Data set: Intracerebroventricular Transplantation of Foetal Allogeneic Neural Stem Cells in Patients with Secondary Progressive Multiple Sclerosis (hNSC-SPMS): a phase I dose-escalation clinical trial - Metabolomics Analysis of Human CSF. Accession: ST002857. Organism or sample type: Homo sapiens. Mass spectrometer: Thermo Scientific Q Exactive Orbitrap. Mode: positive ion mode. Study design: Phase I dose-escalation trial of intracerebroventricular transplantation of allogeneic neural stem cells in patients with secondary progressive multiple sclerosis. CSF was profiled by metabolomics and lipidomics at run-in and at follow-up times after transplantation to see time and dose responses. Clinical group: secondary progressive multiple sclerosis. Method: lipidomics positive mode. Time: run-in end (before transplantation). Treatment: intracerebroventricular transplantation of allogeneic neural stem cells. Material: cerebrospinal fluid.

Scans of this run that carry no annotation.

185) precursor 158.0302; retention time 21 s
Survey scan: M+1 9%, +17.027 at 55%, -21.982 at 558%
(158.0300,999), (140.1074,345)

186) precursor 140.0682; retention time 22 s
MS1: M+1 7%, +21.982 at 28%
(140.0682,999), (74.0972,456), (114.0891,63), (134.9967,29), (70.0658,21), (116.9866,20)

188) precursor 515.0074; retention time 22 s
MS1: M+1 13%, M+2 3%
(186.9953,999), (104.9927,839), (268.9983,398), (128.9536,228), (292.9587,17)

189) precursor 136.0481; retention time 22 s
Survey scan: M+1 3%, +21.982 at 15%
(136.0482,999), (88.9577,24)

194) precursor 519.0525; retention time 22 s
(191.0401,999), (128.9542,553), (191.0773,266), (295.0257,266), (356.2113,142), (298.7390,123)
(356.8701,118), (72.9701,97)

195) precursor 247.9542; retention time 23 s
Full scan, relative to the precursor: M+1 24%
(82.9456,999), (104.9928,793), (105.9960,420), (225.0402,91), (172.1780,82), (131.0154,68)

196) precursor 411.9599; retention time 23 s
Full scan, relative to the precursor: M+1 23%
(104.9926,999), (105.9962,236), (187.9984,230), (82.9454,215), (128.9538,207), (248.0064,194)
(243.7910,178), (280.1729,172), (99.0979,166)

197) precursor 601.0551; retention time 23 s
(191.0406,999), (128.9534,693), (295.0249,678), (191.0764,596), (144.9278,316), (166.1480,298)
(529.2505,287), (565.7654,259), (238.8801,249), (227.0157,229)

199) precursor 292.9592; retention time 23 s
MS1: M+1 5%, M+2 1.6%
(128.9536,999)

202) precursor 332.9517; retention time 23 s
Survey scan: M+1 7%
(128.9536,999), (144.9271,32), (135.0031,30), (250.9511,17)

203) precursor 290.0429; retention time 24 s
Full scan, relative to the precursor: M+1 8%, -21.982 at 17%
(290.0435,999), (104.9926,705), (92.1552,336), (146.2995,299), (191.6701,298), (158.0928,262)
(88.4280,230)

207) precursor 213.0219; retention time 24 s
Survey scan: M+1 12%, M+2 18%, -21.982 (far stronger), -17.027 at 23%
(92.1616,999), (62.9825,830), (195.9941,542), (103.1692,538), (121.6241,520), (96.9222,474)
(83.5351,459), (197.7119,440)

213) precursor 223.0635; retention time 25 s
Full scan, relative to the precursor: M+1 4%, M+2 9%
(223.0635,999), (80.9485,412), (82.9456,380), (104.9926,111), (207.0321,109), (91.0578,86)
(209.0116,46), (73.0476,45), (62.9826,35), (191.0025,25)

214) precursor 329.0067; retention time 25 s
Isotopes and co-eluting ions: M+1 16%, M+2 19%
(104.9927,999), (128.9536,268), (247.0039,159), (78.9563,64), (186.9955,55), (82.9456,43)
(164.9203,25), (62.9825,17), (288.0086,17), (87.9514,16)

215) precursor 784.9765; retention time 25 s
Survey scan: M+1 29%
(128.9538,999), (292.9599,799), (316.9215,187), (374.9590,128), (579.3141,122), (96.1037,86)
(84.0859,85)

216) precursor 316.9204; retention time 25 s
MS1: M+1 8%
(128.9536,999), (234.9175,211), (80.3522,48), (126.4630,46), (88.0114,44), (74.3419,42)
(61.3643,40)

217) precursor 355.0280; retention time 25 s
(191.0405,999), (191.0764,651), (91.0580,479), (128.9538,272), (285.0090,268), (73.0477,163)
(234.1878,124), (94.9565,118), (231.0324,115), (62.9824,109)

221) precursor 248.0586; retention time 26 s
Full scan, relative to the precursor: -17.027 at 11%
(225.0429,999), (104.9926,971), (105.9960,294), (82.9457,261), (227.0230,129), (72.8830,96)

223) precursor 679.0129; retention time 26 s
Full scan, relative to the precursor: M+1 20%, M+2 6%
(268.9984,999), (186.9953,840), (104.9927,399), (128.9534,239), (292.9590,133), (245.8607,34)
(203.2457,34), (389.2812,34), (162.0899,33)

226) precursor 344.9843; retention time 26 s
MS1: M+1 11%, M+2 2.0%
(104.9927,999), (262.9809,306), (62.9825,86), (128.9532,81), (263.1904,50)

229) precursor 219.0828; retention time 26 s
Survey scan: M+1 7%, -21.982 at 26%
(219.0829,999), (159.0503,529), (177.0611,261), (116.9860,163), (134.9964,139), (78.9561,115)
(75.9662,107), (62.9825,100), (51.0080,72)

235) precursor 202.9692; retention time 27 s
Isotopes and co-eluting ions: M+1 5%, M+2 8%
(62.9826,999), (119.0191,855), (137.0293,713), (120.9661,368), (161.0663,185), (179.0763,181)
(80.9487,80), (138.9221,72), (167.8157,70), (173.0782,70)

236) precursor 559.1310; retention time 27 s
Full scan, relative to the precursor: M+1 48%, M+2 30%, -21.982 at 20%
(559.1334,999), (226.9873,595), (62.9826,437), (186.9955,255), (104.9925,201), (144.9846,183)
(132.0882,146), (204.7968,142), (528.8312,138), (91.0994,129)

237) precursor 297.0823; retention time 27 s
(283.0304,999), (91.0579,526), (281.0507,320), (57.0476,219), (70.8842,196), (50.9690,177)

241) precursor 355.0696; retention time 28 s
(91.0580,999), (191.0404,515), (191.0770,472), (285.0089,431), (355.0702,293), (73.0475,220)
(128.9530,213), (294.8755,192), (100.0967,171), (58.0686,157)

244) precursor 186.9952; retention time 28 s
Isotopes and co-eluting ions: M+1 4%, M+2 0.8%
(104.9927,999)

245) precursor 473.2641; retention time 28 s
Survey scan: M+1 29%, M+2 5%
(59.0613,999)

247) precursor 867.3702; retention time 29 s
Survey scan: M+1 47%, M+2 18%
(453.1669,999), (292.9595,103), (128.9535,77), (302.0354,52), (241.1112,52), (329.3076,51)
(361.3383,51), (374.7275,49)

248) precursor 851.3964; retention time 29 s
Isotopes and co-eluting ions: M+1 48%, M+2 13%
(437.1929,999), (395.1838,46), (153.9077,45), (771.3929,41), (846.5815,40), (223.8089,39)
(74.0658,39), (112.9587,38), (275.9195,38), (234.8044,36)

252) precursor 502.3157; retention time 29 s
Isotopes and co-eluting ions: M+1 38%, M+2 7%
(88.1127,999), (276.9643,147), (279.8473,118), (57.0097,111)

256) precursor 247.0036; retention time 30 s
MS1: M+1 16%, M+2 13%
(104.9927,999), (82.9455,214), (81.5447,20), (187.5290,18), (51.6189,17), (57.9506,16)
(95.5851,16), (80.3854,15), (137.6718,15), (132.3176,15)

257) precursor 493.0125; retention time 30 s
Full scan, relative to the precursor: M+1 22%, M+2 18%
(104.9927,999), (247.0042,544), (186.9952,248), (329.0063,128), (268.9988,91), (128.9532,82)
(69.9242,56)

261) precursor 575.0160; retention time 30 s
(247.0039,999), (104.9927,691), (329.0060,450), (186.9955,425), (133.8511,169), (120.9210,165)
(90.1183,164)

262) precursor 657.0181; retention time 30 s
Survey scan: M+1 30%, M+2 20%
(247.0034,999), (104.9926,981), (186.9955,566), (329.0071,501), (270.7505,373), (413.1404,346)
(63.0087,321), (139.1201,290)

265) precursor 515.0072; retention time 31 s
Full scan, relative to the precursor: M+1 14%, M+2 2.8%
(186.9953,999), (104.9928,831), (268.9983,404), (128.9536,68), (293.8292,18), (107.9254,15)
(221.8652,15), (86.9125,15), (247.8696,14), (80.9525,14)

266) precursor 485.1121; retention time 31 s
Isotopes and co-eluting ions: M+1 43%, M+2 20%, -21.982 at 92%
(485.1137,999), (92.1549,126), (130.7584,120), (67.5241,117), (106.3787,115), (60.4819,109)
(193.0373,108), (67.6531,102), (75.8508,102)

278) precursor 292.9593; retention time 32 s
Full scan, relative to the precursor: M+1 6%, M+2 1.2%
(128.9536,999), (122.7098,23), (103.9671,21), (259.3770,20), (195.2561,19), (89.5361,18)
(53.3291,18), (112.7677,18), (63.7726,17)

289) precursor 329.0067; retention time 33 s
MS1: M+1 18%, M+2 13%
(104.9928,999), (247.0044,169), (306.8380,23), (303.6952,23), (128.9535,22)

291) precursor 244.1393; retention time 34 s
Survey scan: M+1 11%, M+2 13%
(119.0192,999), (161.0658,842), (179.0763,818), (142.0350,662), (137.0295,581), (160.0454,279)
(101.0091,83), (184.0816,76), (161.0439,43), (202.0923,34)

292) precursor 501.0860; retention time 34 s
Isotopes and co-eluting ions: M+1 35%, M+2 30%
(299.7102,999), (280.7457,851), (94.8867,806), (190.2395,794), (61.9280,738), (108.9167,733)

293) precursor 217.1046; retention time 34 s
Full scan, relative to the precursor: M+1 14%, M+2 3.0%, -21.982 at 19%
(217.1045,999), (208.0643,97), (135.4576,88), (146.4836,86), (115.6354,84), (81.5282,83)
(158.3721,83), (86.6730,82), (197.3113,82), (148.7155,81)

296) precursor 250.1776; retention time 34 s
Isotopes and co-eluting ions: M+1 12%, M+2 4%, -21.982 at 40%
(250.1769,999), (229.0000,647), (117.1120,545), (238.9108,494), (207.0471,481), (91.8766,412)

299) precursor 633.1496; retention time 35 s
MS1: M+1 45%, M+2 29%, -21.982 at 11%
(241.6983,999), (134.7357,897), (381.7283,882), (100.3905,861), (69.4661,850), (100.7563,815)
(61.0859,785), (102.8167,773), (57.7056,751), (54.5927,730)

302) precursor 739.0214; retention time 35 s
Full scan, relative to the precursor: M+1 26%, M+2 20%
(104.9929,999), (221.8161,984), (393.0017,942), (251.2153,898)

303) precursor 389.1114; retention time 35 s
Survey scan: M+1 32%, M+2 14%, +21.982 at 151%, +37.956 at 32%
(104.9930,999), (321.9526,577), (244.2213,566), (279.7053,531), (123.8323,478), (114.8840,458)

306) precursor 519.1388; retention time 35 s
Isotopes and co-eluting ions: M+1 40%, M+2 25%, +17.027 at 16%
(299.0623,999), (332.0672,696), (164.8156,684), (213.1462,646), (124.8811,624), (106.9977,585)

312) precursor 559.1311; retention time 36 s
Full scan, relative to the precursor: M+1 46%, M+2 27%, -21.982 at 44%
(559.1266,999), (546.6332,357), (456.2591,341), (186.9368,303), (355.2220,290), (199.2180,280)
(199.1987,276), (114.1343,272), (125.8728,258)

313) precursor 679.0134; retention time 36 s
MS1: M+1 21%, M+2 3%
(186.9951,999), (268.9984,878), (104.9928,345), (302.9447,245), (96.0360,217)

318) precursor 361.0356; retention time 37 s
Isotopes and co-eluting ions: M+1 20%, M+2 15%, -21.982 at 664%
(269.0061,999), (310.0688,381), (174.8449,374), (96.9301,360)

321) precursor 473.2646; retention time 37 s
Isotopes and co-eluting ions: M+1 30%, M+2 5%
(59.0613,999)

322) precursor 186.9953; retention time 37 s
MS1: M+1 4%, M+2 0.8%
(104.9927,999)

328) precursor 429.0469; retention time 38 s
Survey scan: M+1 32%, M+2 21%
(91.0582,999), (145.0280,797), (104.0760,694), (63.9319,614)

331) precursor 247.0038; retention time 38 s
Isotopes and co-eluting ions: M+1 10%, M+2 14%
(104.9928,999), (82.9456,55), (208.7557,26), (121.0164,25), (166.9890,23), (112.0012,22)

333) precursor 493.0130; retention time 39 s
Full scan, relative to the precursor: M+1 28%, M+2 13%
(104.9929,999), (247.0050,613), (186.9951,226), (333.2113,155), (85.9870,102), (52.0073,92)
(140.9571,89)

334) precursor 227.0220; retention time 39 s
(62.9826,999), (144.0327,304), (121.0167,191), (162.0431,189), (139.0273,121), (163.0637,104)
(181.0746,100), (144.9843,90), (227.0211,58), (167.0564,58)

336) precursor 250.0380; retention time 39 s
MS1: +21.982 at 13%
(227.0216,999), (229.0005,822), (220.8478,520), (138.0002,517), (190.1499,461), (56.9495,377)

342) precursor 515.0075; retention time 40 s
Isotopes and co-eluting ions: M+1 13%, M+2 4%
(186.9953,999), (104.9928,768), (268.9984,457), (323.1714,74), (103.0236,71), (93.0598,71)
(141.9083,67), (247.9213,65), (65.0746,57), (54.9231,55)

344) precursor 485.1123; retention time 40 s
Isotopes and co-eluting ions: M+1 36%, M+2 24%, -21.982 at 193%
(485.1102,999), (109.9502,285), (292.7239,285), (51.0211,280)

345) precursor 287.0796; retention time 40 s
(227.0407,999), (227.0215,962), (62.9826,714), (229.0005,647), (247.0130,443), (104.9925,392)
(262.7284,379), (112.9278,326), (97.0971,320)

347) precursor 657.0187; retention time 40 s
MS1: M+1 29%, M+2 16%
(247.0042,999), (231.0410,935), (441.6983,924), (270.0040,862), (561.4642,762), (76.0755,642)

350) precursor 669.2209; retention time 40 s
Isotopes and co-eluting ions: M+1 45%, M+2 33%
(608.3643,999), (477.2114,968), (59.0613,866), (97.8941,844), (85.9385,818), (71.1034,697)
(75.9711,666)

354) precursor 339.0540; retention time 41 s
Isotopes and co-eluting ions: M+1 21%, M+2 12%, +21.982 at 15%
(315.0426,999), (300.0608,695), (310.4165,606), (113.5333,579), (92.1610,485), (108.4444,475)
(88.3247,456), (109.5500,451), (62.9011,443), (74.7404,426)

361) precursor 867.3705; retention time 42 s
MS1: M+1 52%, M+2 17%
(453.1654,999), (645.0267,659), (579.8538,644), (143.0386,556)

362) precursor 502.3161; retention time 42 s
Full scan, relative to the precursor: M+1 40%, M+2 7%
(88.1129,999), (443.6307,265), (52.8933,211), (73.6279,201), (75.5822,194), (73.6159,189)
(67.8048,180), (52.2569,163)

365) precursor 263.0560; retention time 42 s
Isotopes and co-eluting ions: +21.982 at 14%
(263.0560,999), (104.9925,895), (161.0659,615), (119.0193,614), (179.0760,584), (137.0294,377)
(161.0430,85), (178.9136,77), (126.1448,74), (183.1788,72)

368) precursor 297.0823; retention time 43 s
(283.0304,999), (281.0517,288), (266.9993,243), (91.0580,208), (225.0445,138)

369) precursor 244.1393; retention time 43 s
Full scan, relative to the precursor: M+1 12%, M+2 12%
(119.0192,999), (161.0659,798), (179.0763,757), (137.0294,572), (142.0350,564), (160.0453,288)
(101.0087,56), (179.0525,40), (124.0241,27), (179.0383,25)

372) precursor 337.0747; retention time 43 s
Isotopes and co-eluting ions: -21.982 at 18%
(337.0747,999), (189.8339,34), (96.9073,27), (70.9050,27)

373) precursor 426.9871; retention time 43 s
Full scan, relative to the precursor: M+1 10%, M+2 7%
(104.9927,999), (262.9805,939), (145.0719,275), (141.1164,248), (112.8559,244)

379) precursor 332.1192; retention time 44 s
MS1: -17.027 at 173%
(223.0642,999), (225.0427,522), (299.0604,388), (218.8810,306), (193.9253,224)

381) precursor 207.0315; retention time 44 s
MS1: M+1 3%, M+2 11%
(161.0471,999), (143.0368,905), (64.9783,368), (142.0349,317), (82.9886,284)

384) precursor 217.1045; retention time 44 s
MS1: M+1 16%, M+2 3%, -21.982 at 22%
(217.1047,999), (202.3322,144), (166.3729,124), (97.0945,117), (90.8455,112), (158.7813,107)
(67.9241,105), (58.4542,101), (51.7900,90)

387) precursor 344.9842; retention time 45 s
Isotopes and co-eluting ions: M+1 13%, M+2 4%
(104.9927,999), (262.9813,238), (261.0299,102), (303.0571,77), (173.8000,65), (124.9787,59)
(126.9986,56)

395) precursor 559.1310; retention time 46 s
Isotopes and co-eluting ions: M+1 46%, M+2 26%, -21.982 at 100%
(559.1286,999), (384.1494,765), (82.3026,700), (178.7759,689), (177.0570,665), (107.3523,647)
(74.5342,611), (56.8391,605), (96.3805,602), (78.8421,572)

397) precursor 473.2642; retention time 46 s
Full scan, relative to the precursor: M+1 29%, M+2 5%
(59.0613,999)

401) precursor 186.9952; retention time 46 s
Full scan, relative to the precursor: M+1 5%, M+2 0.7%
(104.9928,999), (121.0162,16), (184.6922,13), (59.7246,12), (68.3095,11), (76.5933,11)
(62.8540,11)

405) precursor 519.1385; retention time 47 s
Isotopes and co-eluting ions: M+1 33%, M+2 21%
(437.1916,999), (299.0610,655), (183.2050,393), (102.9066,389), (59.9116,304)

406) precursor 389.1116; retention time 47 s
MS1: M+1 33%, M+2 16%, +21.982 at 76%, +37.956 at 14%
(104.9927,999), (223.0009,671), (317.8626,660), (57.9937,619), (73.0136,608), (270.9161,595)

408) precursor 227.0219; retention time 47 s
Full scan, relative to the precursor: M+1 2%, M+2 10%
(62.9826,999), (144.0323,677), (121.0170,527), (227.0213,372), (162.0434,302), (139.0271,270)
(163.0634,265), (181.0743,204), (167.0560,162), (103.0066,84)

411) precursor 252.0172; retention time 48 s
(229.0016,999), (112.1068,466), (244.9016,376), (149.1792,346)

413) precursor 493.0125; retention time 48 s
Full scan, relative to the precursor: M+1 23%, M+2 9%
(104.9927,999), (247.0047,760), (138.0352,319), (209.0369,293), (117.9396,281), (275.2433,279)
(277.1577,272), (65.9414,241), (63.9323,212)

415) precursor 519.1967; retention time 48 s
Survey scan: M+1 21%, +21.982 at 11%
(437.1958,999), (299.0614,380), (339.8408,209), (308.3772,198), (91.0579,193), (276.1363,192)
(77.9711,176)

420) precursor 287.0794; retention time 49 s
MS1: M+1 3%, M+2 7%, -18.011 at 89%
(227.0220,999), (227.0408,450), (229.0015,344), (204.9928,240), (62.9825,233), (247.0121,225)
(285.3161,192)

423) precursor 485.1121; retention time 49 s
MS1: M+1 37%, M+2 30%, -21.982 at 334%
(485.1101,999), (140.6141,397), (106.1990,350), (97.9343,310), (65.3803,303)

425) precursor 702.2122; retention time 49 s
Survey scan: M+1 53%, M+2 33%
(453.4160,999), (531.0969,981), (398.2795,954), (614.4975,920), (63.0104,828), (451.0893,808)
(113.9257,775), (95.0825,759)

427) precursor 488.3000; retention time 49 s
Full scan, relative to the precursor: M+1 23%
(74.0972,999), (402.3529,602), (75.0757,489), (127.9993,451), (73.0579,416), (51.0560,359)

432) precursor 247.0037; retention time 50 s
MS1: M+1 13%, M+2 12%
(104.9927,999), (180.8824,36), (136.6096,36), (197.2773,34), (124.0867,33), (88.4855,33)
(107.3281,30), (54.2429,24)

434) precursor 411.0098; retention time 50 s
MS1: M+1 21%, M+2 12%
(104.9927,999), (247.0034,791), (338.6843,143), (175.8042,141), (80.9201,140), (204.1057,138)
(125.8564,137), (75.9210,108)

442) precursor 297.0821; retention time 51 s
(283.0302,999), (281.0507,294), (91.0579,232), (266.9979,162), (225.0427,146), (265.0193,55)
(73.0475,48), (109.0730,35), (126.8663,34), (270.8711,33)

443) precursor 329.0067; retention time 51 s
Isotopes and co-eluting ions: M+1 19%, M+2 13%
(104.9927,999), (247.0028,165), (253.9398,38), (133.7571,32), (86.5096,30)

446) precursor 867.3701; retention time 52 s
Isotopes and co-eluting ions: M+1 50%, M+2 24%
(453.1670,999), (418.2115,635), (279.1692,495), (170.0769,480), (221.9471,455)

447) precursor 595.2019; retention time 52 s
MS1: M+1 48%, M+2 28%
(59.0613,999), (560.0558,813), (210.0784,785), (447.5222,759), (138.1106,750), (239.1035,735)
(335.0807,725), (224.2125,696)

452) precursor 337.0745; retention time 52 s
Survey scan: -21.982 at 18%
(337.0748,999), (318.8216,44), (322.1551,42), (63.3726,34), (56.1147,33), (64.7918,32)

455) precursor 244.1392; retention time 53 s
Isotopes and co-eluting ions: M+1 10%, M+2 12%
(119.0192,999), (161.0659,936), (179.0764,781), (142.0351,740), (137.0295,633), (160.0455,267)
(101.0089,99), (184.0820,64), (161.0410,42), (124.0247,27)

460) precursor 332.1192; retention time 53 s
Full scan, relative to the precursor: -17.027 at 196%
(223.0639,999), (105.1766,486), (178.2348,425), (115.4607,422), (103.5144,402), (56.2658,393)
(151.7271,389), (68.1250,373)

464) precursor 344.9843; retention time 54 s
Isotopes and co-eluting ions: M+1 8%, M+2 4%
(104.9928,999), (262.9821,260), (261.0309,174), (127.9720,76), (60.0760,69)

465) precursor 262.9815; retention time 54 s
(161.0658,999), (104.9927,835), (119.0195,735), (179.0764,731), (137.0295,460), (161.0411,141)
(156.1106,126), (97.0768,123), (94.9177,103), (73.0036,98)

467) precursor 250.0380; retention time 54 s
(227.0216,999), (229.0024,828), (227.0417,563), (148.9663,540)

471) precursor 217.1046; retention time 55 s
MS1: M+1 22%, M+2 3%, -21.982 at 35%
(217.1049,999), (79.8663,161), (179.3367,151), (55.3914,151), (167.6112,150), (78.4651,145)
(70.8825,138), (72.6402,133), (73.2584,132), (53.8880,125)

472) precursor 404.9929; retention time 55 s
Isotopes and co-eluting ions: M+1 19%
(104.9927,999), (228.7547,759), (399.1307,757), (277.9178,742), (235.7941,698), (186.1515,683)
(178.1043,676), (65.0122,657)
